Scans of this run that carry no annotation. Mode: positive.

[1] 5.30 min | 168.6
ions = [(66.8, 6), (105.6, 6), (108.8, 22), (122.8, 19), (136.6, 26), (139.6, 11), (149.6, 10), (150.8, 100), (154.6, 17), (168.8, 13)]

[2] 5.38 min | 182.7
ions = [(126.7, 9), (149.8, 3), (153.4, 4), (154.0, 13), (154.7, 100), (164.8, 14), (167.6, 3)]

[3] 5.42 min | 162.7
ions = [(62.7, 13), (104.7, 45), (106.7, 100), (118.5, 49), (126.9, 12), (130.4, 28), (134.4, 31), (144.7, 65), (148.6, 20), (162.8, 55)]

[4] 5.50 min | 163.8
ions = [(82.8, 16), (105.7, 14), (106.6, 100), (117.6, 22), (131.6, 53), (133.5, 74), (144.7, 45), (148.6, 26), (149.6, 89), (163.7, 42)]

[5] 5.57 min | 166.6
ions = [(94.4, 16), (104.8, 39), (106.9, 16), (121.1, 11), (122.9, 34), (134.7, 44), (138.9, 13), (148.9, 68), (151.4, 32), (152.5, 100)]

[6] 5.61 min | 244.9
ions = [(112.6, 6), (146.7, 4), (168.6, 4), (180.3, 7), (181.0, 100), (181.7, 3), (182.6, 6), (226.9, 20), (235.4, 7)]

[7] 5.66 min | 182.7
ions = [(98.7, 6), (126.1, 4), (126.8, 14), (154.0, 6), (154.7, 100), (164.7, 13), (167.4, 5), (182.7, 4)]

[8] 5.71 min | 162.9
ions = [(88.3, 22), (106.6, 100), (118.7, 37), (133.1, 24), (133.9, 24), (144.8, 43), (148.0, 28), (148.7, 46), (160.6, 22), (162.8, 54)]

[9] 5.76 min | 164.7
ions = [(104.8, 12), (120.7, 34), (131.8, 10), (132.7, 82), (133.6, 37), (146.8, 14), (149.4, 56), (150.4, 100), (154.5, 15), (164.7, 46)]

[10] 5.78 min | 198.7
ions = [(84.7, 17), (106.7, 12), (113.8, 18), (161.4, 21), (166.6, 100), (170.5, 28), (180.6, 96), (181.8, 18), (184.4, 37), (198.7, 27)]

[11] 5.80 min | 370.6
ions = [(128.2, 5), (146.9, 15), (258.6, 15), (284.6, 8), (316.5, 4), (341.5, 4), (354.7, 100)]

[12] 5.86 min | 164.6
ions = [(117.4, 16), (118.6, 13), (120.6, 22), (131.7, 22), (132.8, 100), (133.6, 70), (146.7, 39), (149.6, 89), (150.5, 84), (164.8, 33)]

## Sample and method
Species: Pseudomonas aeruginosa
MS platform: LCQ Advantage
Preparation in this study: Culture extracts fractionated into seven fractions (A-G), each run in triplicate; LC-MS/MS on an LCQ Advantage ion trap.
Strain: PA14
Treatment: untreated
Title: Biofilm inhibitor taurolithocholic acid alters colony morphology, specialized metabolism, and virulence of Pseudomonas aeruginosa
